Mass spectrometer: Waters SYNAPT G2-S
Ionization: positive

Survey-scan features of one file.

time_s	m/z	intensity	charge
72	265.079	2.1e3	-
72	175.126	1.8e3	-
74	172.040	2.8e3	1
74	122.060	2.2e3	1
75	139.097	2.1e3	1
76	181.097	3.2e3	1
77	150.055	4.1e3	-
78	167.092	9.1e3	-
78	211.118	4.5e3	1
80	154.097	9.1e3	1
80	197.128	3.1e3	1
80	140.070	3.0e3	-
80	384.273	2.5e3	1
80	136.087	2.3e3	-
80	120.055	1.7e3	-
81	235.118	7.3e3	1
81	425.155	4.1e3	1
81	267.076	3.0e3	-
81	283.050	3.0e3	-
81	226.068	2.6e3	-
81	246.133	2.4e3	1
84	251.063	2.2e3	-
86	282.119	3.9e3	1
87	779.146	3.5e3	1
87	166.122	2.3e3	1
87	150.077	1.8e3	-
88	184.096	7.1e3	1
88	705.129	1.7e3	-
90	362.367	2.6e3	-
90	611.182	2.4e3	-
92	550.626	2.0e3	-
92	190.085	1.8e3	1
93	458.470	6.2e3	1
94	486.501	3.7e3	-
95	284.330	2.8e3	-
96	240.268	3.5e3	1
96	300.215	3.0e3	1
99	332.330	1.5e5	1
99	360.361	9.7e4	-
99	515.535	2.4e3	-
99	449.131	2.2e3	1
99	433.157	2.0e3	1
100	268.299	2.7e3	-
100	612.179	1.8e3	-
102	361.364	2.2e4	-
103	136.061	1.3e4	1
103	188.073	6.3e3	1
103	687.197	1.7e3	-
105	514.532	6.0e3	-
105	298.199	3.2e3	1
106	321.058	7.2e3	1
107	139.050	4.4e4	1
107	150.077	4.3e3	-
107	151.061	3.9e3	-
107	305.084	1.9e3	-
111	311.072	7.1e3	1
111	327.046	5.7e3	1
111	116.107	3.9e3	1
111	226.068	2.1e3	-
112	324.058	3.3e3	1
112	127.039	2.8e3	-
112	833.236	2.7e3	-
112	150.054	2.6e3	-
112	257.112	1.8e3	-
113	610.181	4.0e3	-
115	149.107	2.2e4	1
115	268.102	8.3e3	1
115	136.061	6.0e3	1
116	184.063	7.9e3	1
116	222.019	6.1e3	1
116	104.107	2.5e3	-
117	265.079	1.9e3	-
118	152.022	3.1e3	-
118	212.033	2.0e3	1
118	142.086	1.9e3	-
119	114.066	8.7e4	1
119	136.048	7.9e3	1
122	130.122	1.1e4	1
122	112.112	2.8e3	-
125	280.090	3.0e3	1
126	112.050	7.1e3	1
126	258.107	4.0e3	1
126	296.063	2.8e3	1
128	166.072	5.9e4	1
128	149.045	3.9e3	1
128	300.215	3.9e3	-
128	124.050	1.8e3	-
129	684.200	6.9e3	-
129	269.073	1.9e3	-
129	137.046	1.7e3	-
134	299.951	3.8e3	-
134	686.198	3.8e3	-
134	298.200	3.7e3	1
134	179.117	2.1e3	1
135	283.978	4.1e3	-
135	268.004	2.7e3	1
135	264.119	2.5e3	-
136	248.063	2.3e3	-
136	112.050	2.0e3	-
137	685.201	4.4e3	-
